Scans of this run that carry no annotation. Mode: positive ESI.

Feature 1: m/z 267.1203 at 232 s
ms2 <- data.frame(mz = c(87.045, 103.077, 136.063, 171.139, 172.979, 220.909, 267.121),
  int = c(112, 131, 83, 70, 79, 72, 999))

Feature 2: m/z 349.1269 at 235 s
ms2 <- data.frame(mz = c(90.978, 155.072, 173.071, 232.929, 349.127),
  int = c(93, 40, 101, 29, 999))

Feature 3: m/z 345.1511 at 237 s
ms2 <- data.frame(mz = c(155.071, 157.206, 161.812, 173.083, 250.941, 262.167, 345.152),
  int = c(138, 50, 47, 90, 53, 46, 999))

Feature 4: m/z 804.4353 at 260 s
ms2 <- data.frame(mz = c(75.104, 84.896, 100.077, 129.104, 135.080, 144.103, 173.098, 209.120, 441.819, 446.259, 446.450, 736.521, 804.429),
  int = c(44, 48, 66, 53, 578, 107, 58, 345, 53, 114, 60, 71, 999))

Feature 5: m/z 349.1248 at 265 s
ms2 <- data.frame(mz = c(90.978, 119.956, 155.072, 172.795, 173.071, 198.120, 232.931, 349.127),
  int = c(177, 27, 43, 32, 137, 28, 44, 999))

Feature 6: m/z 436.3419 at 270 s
ms2 <- data.frame(mz = c(140.069, 149.023, 155.072, 167.035, 199.015, 200.237, 201.240),
  int = c(46, 213, 31, 31, 23, 999, 192))

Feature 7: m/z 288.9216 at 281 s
ms2 <- data.frame(mz = c(84.961, 90.977, 106.877, 114.086, 114.093, 128.144, 140.070, 158.117, 199.891, 220.938, 237.910, 242.213, 267.063, 282.993),
  int = c(65, 999, 55, 69, 332, 77, 76, 639, 60, 279, 94, 66, 69, 59))

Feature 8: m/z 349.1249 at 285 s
ms2 <- data.frame(mz = c(90.978, 132.013, 173.071, 195.177, 232.931, 349.127),
  int = c(201, 30, 138, 41, 37, 999))

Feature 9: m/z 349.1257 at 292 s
ms2 <- data.frame(mz = c(90.978, 95.086, 121.047, 129.128, 173.071, 217.110, 289.968, 349.127),
  int = c(167, 27, 30, 26, 122, 43, 31, 999))

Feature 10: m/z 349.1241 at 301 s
ms2 <- data.frame(mz = c(90.978, 173.070, 250.942, 349.126),
  int = c(169, 77, 36, 999))

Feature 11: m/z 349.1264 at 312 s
ms2 <- data.frame(mz = c(84.961, 90.978, 101.110, 125.101, 155.072, 169.124, 173.070, 173.083, 199.050, 219.916, 349.127),
  int = c(24, 169, 23, 28, 25, 22, 85, 28, 35, 27, 999))

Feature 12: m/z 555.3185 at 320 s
ms2 <- data.frame(mz = c(85.077, 98.072, 112.087, 119.086, 133.065, 140.068, 141.113, 142.118, 456.237, 457.250),
  int = c(52, 56, 112, 60, 27, 118, 999, 72, 60, 22))

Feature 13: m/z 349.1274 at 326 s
ms2 <- data.frame(mz = c(90.978, 95.990, 98.977, 116.987, 135.081, 155.072, 173.071, 209.120, 225.046, 349.127),
  int = c(175, 30, 42, 50, 201, 33, 139, 40, 43, 999))

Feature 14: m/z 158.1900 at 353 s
ms2 <- data.frame(mz = c(76.929, 88.969, 90.948, 97.009, 99.045, 102.093, 105.936, 106.993, 107.952, 108.960, 113.964, 114.093, 117.961, 123.946, 125.004, 125.961, 128.145, 128.951, 131.974, 135.945, 135.972, 146.961, 147.964, 148.979, 149.986, 153.958, 154.962, 158.190),
  int = c(16, 83, 153, 58, 14, 18, 15, 19, 44, 52, 123, 104, 42, 20, 176, 137, 11, 396, 95, 174, 14, 501, 18, 14, 19, 237, 12, 999))

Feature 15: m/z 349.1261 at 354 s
ms2 <- data.frame(mz = c(90.978, 173.071, 174.893, 250.942, 349.127),
  int = c(137, 111, 27, 43, 999))

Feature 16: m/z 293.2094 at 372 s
ms2 <- data.frame(mz = c(81.071, 83.087, 87.046, 90.978, 95.087, 107.087, 221.119, 252.806, 277.218, 293.208),
  int = c(34, 33, 32, 112, 46, 45, 30, 32, 88, 999))

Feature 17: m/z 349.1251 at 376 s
ms2 <- data.frame(mz = c(80.949, 90.978, 92.869, 173.071, 282.906, 300.921, 327.184, 345.195, 349.127),
  int = c(27, 180, 21, 116, 23, 26, 193, 192, 999))

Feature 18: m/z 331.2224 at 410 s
ms2 <- data.frame(mz = c(81.071, 81.998, 83.087, 91.055, 149.061, 221.765, 269.146, 287.157, 331.223),
  int = c(43, 31, 71, 40, 107, 32, 52, 61, 999))

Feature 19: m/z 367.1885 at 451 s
ms2 <- data.frame(mz = c(116.972, 116.986, 131.002, 145.018, 151.089, 158.995, 173.011, 174.992, 175.008, 176.986, 177.008, 181.054, 187.029, 189.005, 191.003, 191.024, 197.063, 199.029, 203.021, 303.151, 303.189, 305.147, 321.157, 322.166, 323.158, 327.236, 339.167, 341.170),
  int = c(595, 205, 248, 189, 358, 284, 703, 913, 222, 324, 651, 225, 182, 999, 305, 328, 175, 158, 278, 842, 186, 252, 919, 174, 390, 182, 683, 194))

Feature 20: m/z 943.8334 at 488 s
ms2 <- data.frame(mz = c(200.240, 201.243, 270.315, 271.318),
  int = c(253, 29, 999, 166))

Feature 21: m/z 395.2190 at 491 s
ms2 <- data.frame(mz = c(89.061, 116.973, 116.986, 131.002, 145.018, 158.997, 173.013, 174.990, 175.008, 176.988, 177.008, 179.001, 181.052, 185.011, 187.029, 189.005, 191.004, 191.024, 203.024, 209.083, 313.166, 331.177, 332.187, 333.173, 349.188, 350.191, 351.184, 367.199),
  int = c(151, 358, 215, 172, 201, 290, 546, 789, 149, 190, 461, 166, 133, 156, 199, 858, 201, 283, 267, 190, 285, 999, 222, 275, 947, 204, 340, 480))

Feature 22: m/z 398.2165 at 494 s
ms2 <- data.frame(mz = c(101.061, 118.968, 118.981, 121.968, 129.056, 132.997, 147.067, 160.993, 175.006, 176.988, 178.986, 179.003, 187.009, 189.024, 191.001, 192.007, 193.001, 193.019, 205.020, 333.173, 334.175, 335.179, 351.183, 352.187, 353.183, 369.193, 370.204, 371.195),
  int = c(195, 467, 251, 213, 225, 211, 324, 233, 647, 767, 321, 539, 268, 208, 999, 232, 291, 300, 309, 746, 519, 331, 719, 425, 509, 352, 220, 188))

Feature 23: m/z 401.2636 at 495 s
ms2 <- data.frame(mz = c(81.071, 90.977, 95.086, 103.076, 109.102, 121.967, 123.966, 129.020, 157.015, 185.004, 185.083, 202.944, 240.899, 339.294, 355.193, 355.257, 356.261, 395.478),
  int = c(44, 545, 29, 51, 37, 31, 93, 82, 37, 25, 33, 21, 21, 40, 41, 999, 260, 22))

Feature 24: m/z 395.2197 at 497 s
ms2 <- data.frame(mz = c(116.972, 116.986, 131.002, 143.002, 145.016, 158.995, 173.011, 174.990, 176.988, 177.008, 181.052, 185.013, 187.029, 189.005, 191.004, 191.024, 199.026, 203.021, 209.087, 313.168, 331.177, 332.180, 333.173, 349.188, 350.191, 351.183, 367.198, 369.194),
  int = c(372, 252, 210, 155, 254, 274, 612, 794, 243, 557, 157, 172, 276, 952, 262, 298, 202, 341, 189, 219, 995, 225, 321, 999, 263, 356, 549, 181))

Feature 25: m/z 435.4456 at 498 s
ms2 <- data.frame(mz = c(98.985, 116.973, 155.072, 156.074, 158.996, 173.011, 174.990, 177.008, 189.006, 200.237, 201.240, 203.024, 270.316, 301.216, 313.170, 331.177, 349.189, 367.198),
  int = c(53, 34, 78, 46, 27, 56, 51, 47, 73, 999, 130, 31, 69, 36, 26, 118, 129, 89))

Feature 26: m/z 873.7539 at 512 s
ms2 <- data.frame(mz = c(200.212, 200.237, 201.240, 270.315, 271.323),
  int = c(32, 999, 143, 176, 32))

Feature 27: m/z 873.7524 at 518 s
ms2 <- data.frame(mz = c(103.076, 200.237, 201.244, 270.315, 271.323),
  int = c(22, 999, 125, 168, 29))

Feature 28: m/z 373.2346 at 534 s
ms2 <- data.frame(mz = c(83.087, 90.977, 95.086, 109.103, 130.160, 151.088, 219.170, 311.261, 327.190, 327.227, 328.229, 373.239),
  int = c(22, 674, 29, 21, 57, 38, 21, 39, 62, 999, 253, 184))

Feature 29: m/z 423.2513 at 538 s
ms2 <- data.frame(mz = c(116.972, 116.985, 131.000, 145.016, 158.995, 167.039, 170.995, 173.011, 174.990, 176.988, 177.008, 181.055, 185.010, 187.026, 189.005, 191.004, 191.024, 195.067, 199.026, 203.024, 341.198, 359.209, 360.212, 361.204, 377.219, 378.222, 379.216, 395.230),
  int = c(389, 240, 225, 248, 281, 150, 147, 517, 809, 208, 573, 184, 209, 238, 999, 265, 243, 197, 191, 330, 225, 663, 191, 234, 620, 145, 144, 246))

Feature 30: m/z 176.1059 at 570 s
ms2 <- data.frame(mz = c(81.045, 82.053, 83.061, 93.045, 94.053, 95.061, 97.076, 107.061, 108.056, 108.068, 109.076, 110.072, 120.056, 122.071, 134.071, 135.067, 135.079, 136.074, 136.086, 137.082, 137.094, 148.087, 149.082, 150.102, 153.089, 160.087, 161.082, 176.106),
  int = c(43, 397, 66, 108, 122, 304, 58, 48, 69, 82, 69, 105, 81, 102, 549, 210, 999, 111, 251, 114, 56, 56, 88, 46, 81, 44, 116, 788))

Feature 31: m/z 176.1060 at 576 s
ms2 <- data.frame(mz = c(81.045, 82.053, 83.061, 93.045, 94.053, 95.061, 96.069, 97.076, 107.061, 108.056, 108.068, 109.076, 110.071, 120.056, 122.071, 134.071, 135.067, 135.079, 136.074, 136.086, 137.082, 137.095, 148.087, 149.082, 150.102, 153.089, 161.082, 176.106),
  int = c(38, 389, 60, 97, 122, 270, 36, 44, 37, 48, 94, 57, 73, 77, 83, 575, 147, 999, 92, 179, 76, 54, 39, 64, 38, 83, 118, 685))

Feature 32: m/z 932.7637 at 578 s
ms2 <- data.frame(mz = c(103.076, 147.103, 270.315, 271.318),
  int = c(101, 22, 999, 189))

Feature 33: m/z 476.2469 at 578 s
ms2 <- data.frame(mz = c(85.077, 98.985, 113.140, 155.070, 165.023, 173.082, 200.237, 201.243, 203.057, 217.110, 284.134, 433.216),
  int = c(98, 386, 31, 412, 34, 71, 999, 133, 34, 67, 36, 210))

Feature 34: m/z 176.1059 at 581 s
ms2 <- data.frame(mz = c(81.045, 82.053, 83.061, 93.045, 94.053, 95.061, 97.076, 107.061, 108.056, 108.068, 109.076, 110.072, 120.056, 122.071, 134.071, 135.067, 135.079, 136.074, 136.086, 137.082, 137.095, 148.087, 149.082, 150.102, 153.089, 160.087, 161.082, 176.106),
  int = c(40, 306, 57, 97, 114, 247, 55, 46, 44, 79, 70, 80, 68, 94, 574, 161, 999, 110, 207, 92, 51, 43, 79, 37, 84, 35, 90, 639))

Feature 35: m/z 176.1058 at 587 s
ms2 <- data.frame(mz = c(81.045, 82.053, 83.061, 93.045, 94.053, 95.061, 96.069, 97.076, 107.061, 108.056, 108.068, 109.040, 109.076, 110.071, 120.056, 122.071, 134.071, 135.067, 135.079, 136.074, 136.086, 137.082, 137.094, 148.087, 149.082, 153.089, 161.082, 176.106),
  int = c(36, 389, 55, 85, 106, 266, 38, 45, 41, 44, 79, 38, 54, 66, 69, 75, 527, 134, 999, 89, 178, 84, 43, 47, 60, 97, 102, 808))

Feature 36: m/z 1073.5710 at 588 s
ms2 <- data.frame(mz = c(87.045, 89.060, 91.058, 95.016, 103.076, 104.080, 117.092, 133.088, 147.049, 147.103, 225.025, 225.046, 299.064, 359.034, 418.999, 447.351),
  int = c(30, 131, 32, 111, 999, 77, 22, 78, 66, 202, 20, 70, 25, 25, 20, 58))

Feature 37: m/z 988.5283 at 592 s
ms2 <- data.frame(mz = c(89.061, 91.058, 95.017, 103.077, 104.080, 118.867, 133.087, 147.049, 147.101, 148.107, 225.045, 253.170, 299.067, 447.353, 460.957, 543.215),
  int = c(111, 27, 85, 999, 31, 21, 75, 86, 178, 23, 43, 25, 31, 39, 22, 25))

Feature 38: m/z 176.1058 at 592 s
ms2 <- data.frame(mz = c(81.045, 82.053, 83.061, 93.045, 94.053, 95.061, 96.069, 97.076, 107.061, 108.056, 108.068, 109.040, 109.077, 110.072, 120.056, 122.071, 134.071, 135.079, 136.074, 136.086, 137.082, 137.094, 148.087, 149.082, 150.102, 153.090, 161.082, 176.106),
  int = c(36, 340, 49, 92, 118, 239, 32, 45, 35, 36, 84, 40, 46, 56, 71, 64, 522, 999, 73, 152, 68, 35, 43, 43, 35, 85, 82, 654))

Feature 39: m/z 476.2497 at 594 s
ms2 <- data.frame(mz = c(85.077, 87.093, 98.985, 155.072, 173.083, 186.122, 200.237, 201.243, 212.901, 217.109, 252.059, 342.352, 433.215),
  int = c(43, 47, 122, 309, 60, 32, 999, 197, 31, 55, 37, 32, 187))

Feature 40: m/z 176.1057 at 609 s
ms2 <- data.frame(mz = c(81.045, 82.053, 83.061, 93.045, 94.053, 95.061, 96.069, 97.076, 107.061, 108.056, 108.068, 109.040, 109.077, 110.071, 120.056, 122.071, 134.071, 135.079, 136.074, 136.086, 137.082, 137.094, 148.087, 149.082, 150.102, 153.089, 161.082, 176.106),
  int = c(34, 315, 50, 109, 136, 239, 33, 44, 39, 34, 86, 34, 46, 55, 79, 76, 582, 999, 83, 159, 64, 31, 36, 51, 31, 90, 92, 652))

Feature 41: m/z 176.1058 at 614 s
ms2 <- data.frame(mz = c(81.045, 82.053, 83.061, 93.045, 94.053, 95.061, 96.069, 97.076, 107.061, 108.056, 108.068, 109.040, 109.077, 110.071, 120.056, 122.071, 134.071, 135.079, 136.074, 136.086, 137.082, 137.094, 148.087, 149.082, 150.102, 153.089, 161.082, 176.106),
  int = c(31, 398, 53, 95, 132, 271, 33, 44, 31, 35, 89, 34, 41, 53, 80, 62, 582, 999, 65, 132, 55, 30, 44, 52, 30, 87, 103, 676))

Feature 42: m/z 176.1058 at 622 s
ms2 <- data.frame(mz = c(81.045, 82.053, 83.061, 93.045, 94.053, 95.061, 97.076, 107.061, 108.056, 108.068, 109.040, 109.076, 110.072, 120.056, 122.071, 134.071, 135.079, 136.074, 136.086, 137.082, 137.094, 148.087, 149.082, 150.102, 153.089, 160.087, 161.082, 176.106),
  int = c(37, 356, 53, 107, 142, 257, 56, 37, 46, 87, 37, 49, 67, 79, 83, 613, 999, 98, 173, 67, 35, 49, 57, 33, 82, 31, 102, 639))

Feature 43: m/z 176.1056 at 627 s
ms2 <- data.frame(mz = c(81.045, 82.053, 83.061, 93.045, 94.053, 95.061, 96.069, 97.076, 107.061, 108.056, 108.068, 109.040, 109.076, 110.072, 120.056, 122.071, 134.071, 135.079, 136.074, 136.086, 137.082, 137.094, 148.087, 149.082, 153.089, 160.087, 161.082, 176.106),
  int = c(34, 318, 45, 100, 134, 245, 34, 46, 42, 39, 77, 37, 46, 57, 66, 75, 542, 999, 90, 173, 66, 34, 40, 46, 96, 31, 84, 695))

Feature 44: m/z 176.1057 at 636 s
ms2 <- data.frame(mz = c(81.045, 82.053, 83.061, 93.045, 94.053, 95.061, 96.069, 97.076, 107.060, 108.056, 108.068, 109.040, 109.077, 110.072, 120.056, 122.071, 134.071, 135.079, 136.074, 136.086, 137.082, 137.094, 148.087, 149.082, 150.102, 153.089, 161.082, 176.106),
  int = c(29, 334, 45, 81, 108, 206, 32, 36, 29, 28, 73, 34, 33, 44, 65, 58, 488, 999, 65, 129, 55, 27, 38, 43, 28, 105, 87, 720))

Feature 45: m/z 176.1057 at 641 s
ms2 <- data.frame(mz = c(81.045, 82.053, 83.061, 93.045, 94.053, 95.061, 96.069, 97.076, 107.061, 108.056, 108.068, 109.040, 109.076, 110.072, 120.056, 122.071, 134.071, 135.079, 136.074, 136.086, 137.082, 137.094, 148.087, 149.082, 150.102, 153.089, 161.082, 176.106),
  int = c(31, 308, 43, 84, 122, 229, 34, 37, 30, 33, 79, 30, 41, 56, 63, 58, 546, 999, 77, 136, 60, 27, 35, 51, 27, 86, 81, 629))

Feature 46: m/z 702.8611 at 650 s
ms2 <- data.frame(mz = c(90.977, 158.964, 226.951, 227.954, 294.938, 362.926, 430.912),
  int = c(428, 524, 999, 35, 54, 209, 69))

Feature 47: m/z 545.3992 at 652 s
ms2 <- data.frame(mz = c(90.977, 200.211, 200.237, 201.241, 270.315, 271.323),
  int = c(76, 31, 999, 147, 194, 56))

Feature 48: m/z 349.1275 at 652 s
ms2 <- data.frame(mz = c(90.978, 130.160, 173.071, 234.176, 268.066, 283.989, 349.127),
  int = c(50, 33, 130, 22, 32, 25, 999))

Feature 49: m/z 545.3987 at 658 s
ms2 <- data.frame(mz = c(137.108, 200.237, 201.242, 270.317, 281.767, 282.886, 302.829, 481.110, 511.551),
  int = c(51, 999, 120, 190, 66, 78, 57, 104, 61))

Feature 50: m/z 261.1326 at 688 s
ms2 <- data.frame(mz = c(84.961, 87.045, 111.046, 113.965, 116.054, 127.076, 129.056, 131.976, 149.023, 155.070, 155.976, 156.075, 173.081, 206.890, 206.977, 217.110, 224.902, 226.897, 228.892, 237.908, 244.892, 250.027, 252.895, 255.889, 255.923, 256.853, 256.890, 261.132),
  int = c(167, 44, 154, 79, 42, 83, 81, 65, 676, 999, 52, 45, 428, 66, 44, 46, 246, 79, 83, 292, 43, 46, 70, 43, 85, 72, 196, 411))

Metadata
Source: Homo sapiens
Mass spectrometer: Q Exactive
Study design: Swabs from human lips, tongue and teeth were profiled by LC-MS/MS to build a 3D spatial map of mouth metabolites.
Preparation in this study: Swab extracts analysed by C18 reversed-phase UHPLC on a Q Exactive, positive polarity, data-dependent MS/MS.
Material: mouth swab
Method: C18 RP-UHPLC, Q Exactive, positive mode
Dataset: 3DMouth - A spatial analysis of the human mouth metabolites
